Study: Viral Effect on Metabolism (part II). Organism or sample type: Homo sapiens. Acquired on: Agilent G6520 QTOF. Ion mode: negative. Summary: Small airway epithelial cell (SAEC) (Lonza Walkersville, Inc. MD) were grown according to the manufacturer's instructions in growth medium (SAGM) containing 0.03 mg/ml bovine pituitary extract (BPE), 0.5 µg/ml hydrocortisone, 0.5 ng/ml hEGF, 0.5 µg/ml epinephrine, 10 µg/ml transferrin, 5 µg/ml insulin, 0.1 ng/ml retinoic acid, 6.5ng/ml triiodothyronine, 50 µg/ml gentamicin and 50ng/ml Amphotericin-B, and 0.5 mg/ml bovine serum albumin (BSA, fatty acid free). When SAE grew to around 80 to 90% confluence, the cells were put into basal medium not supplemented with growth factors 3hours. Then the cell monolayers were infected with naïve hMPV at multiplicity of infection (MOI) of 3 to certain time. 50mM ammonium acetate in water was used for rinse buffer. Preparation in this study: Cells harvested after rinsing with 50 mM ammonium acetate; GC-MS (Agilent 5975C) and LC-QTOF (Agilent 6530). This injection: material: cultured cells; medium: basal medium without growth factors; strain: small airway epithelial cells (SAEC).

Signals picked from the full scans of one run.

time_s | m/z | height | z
276 | 757.157 | 1.8e3 | 1
276 | 406.109 | 1.8e3 | -
276 | 415.040 | 1.5e3 | -
276 | 453.090 | 1.4e3 | -
276 | 195.049 | 1.3e3 | -
277 | 364.095 | 3.3e3 | -
277 | 722.184 | 2.2e3 | 1
277 | 624.200 | 1.4e3 | 1
278 | 385.076 | 1.6e3 | -
278 | 294.119 | 1.4e3 | -
279 | 383.062 | 1.5e3 | -
279 | 727.189 | 1.5e3 | -
279 | 635.296 | 1.5e3 | -
279 | 181.062 | 1.4e3 | -
280 | 344.124 | 2.9e3 | -
280 | 528.162 | 1.3e3 | -
280 | 387.122 | 1.3e3 | -
281 | 423.107 | 2.9e3 | -
281 | 285.263 | 1.2e3 | -
282 | 150.042 | 2.6e3 | -
282 | 201.038 | 1.9e3 | -
282 | 390.159 | 1.4e3 | -
283 | 316.116 | 2.4e3 | -
283 | 478.154 | 1.6e3 | -
284 | 399.071 | 3.4e3 | -
284 | 365.260 | 1.4e3 | -
285 | 147.045 | 2.7e3 | -
285 | 539.141 | 1.6e3 | -
286 | 115.066 | 3.1e3 | -
286 | 567.179 | 2.9e3 | -
286 | 376.142 | 2.8e3 | -
286 | 430.164 | 2.1e3 | -
286 | 185.152 | 1.3e3 | -
287 | 280.985 | 2.7e3 | -
287 | 383.138 | 2.0e3 | -
287 | 374.130 | 1.9e3 | -
287 | 448.261 | 1.5e3 | -
288 | 1154.722 | 2.4e3 | -
288 | 433.297 | 1.8e3 | -
289 | 583.154 | 1.7e3 | -
290 | 380.975 | 1.8e3 | -
290 | 1149.688 | 1.2e3 | 1
291 | 326.128 | 1.9e3 | -
291 | 242.080 | 1.6e3 | -
292 | 340.142 | 1.7e3 | -
293 | 360.116 | 3.6e3 | -
293 | 271.030 | 1.9e3 | -
293 | 318.095 | 1.8e3 | -
293 | 318.143 | 1.4e3 | -
293 | 234.049 | 1.3e3 | -
294 | 165.023 | 1.4e3 | -
295 | 171.009 | 2.8e3 | -
295 | 390.153 | 1.5e3 | -
297 | 263.043 | 2.9e3 | -
297 | 142.066 | 2.0e3 | -
298 | 230.988 | 3.2e3 | -
298 | 423.097 | 1.4e3 | -
298 | 242.072 | 1.3e3 | -
299 | 365.258 | 1.5e3 | -
299 | 307.019 | 1.4e3 | -
300 | 127.051 | 2.8e3 | -
301 | 241.039 | 4.1e3 | -
301 | 282.084 | 3.4e3 | -
301 | 325.022 | 3.1e3 | -
301 | 1168.703 | 2.0e3 | -
301 | 301.074 | 1.4e3 | -
302 | 262.074 | 2.1e3 | -
302 | 299.071 | 1.4e3 | -
302 | 361.118 | 1.3e3 | -
302 | 347.084 | 1.3e3 | -
302 | 447.268 | 1.3e3 | -
303 | 158.127 | 2.1e3 | -
303 | 644.959 | 1.7e3 | -
303 | 307.014 | 1.6e3 | -
303 | 318.147 | 1.4e3 | -
303 | 369.103 | 1.3e3 | -
304 | 261.056 | 3.5e3 | -
304 | 205.084 | 2.0e3 | -
304 | 623.325 | 1.4e3 | -
305 | 1167.701 | 2.5e3 | -
305 | 581.365 | 2.0e3 | -
305 | 287.102 | 1.9e3 | -
305 | 694.955 | 1.8e3 | -
306 | 280.989 | 2.5e3 | -
307 | 262.070 | 1.9e3 | -
307 | 286.049 | 1.6e3 | -
307 | 343.102 | 1.2e3 | -
308 | 263.045 | 2.8e3 | -
308 | 271.030 | 1.7e3 | -
308 | 307.011 | 1.7e3 | -
309 | 397.137 | 1.7e3 | 1
309 | 622.314 | 1.5e3 | -
310 | 330.982 | 2.7e3 | -
310 | 327.016 | 2.0e3 | -
311 | 233.001 | 1.7e3 | -
311 | 623.323 | 1.4e3 | -
311 | 250.039 | 1.3e3 | -
312 | 351.094 | 3.2e3 | -
312 | 598.307 | 1.8e3 | -
312 | 344.987 | 1.7e3 | -
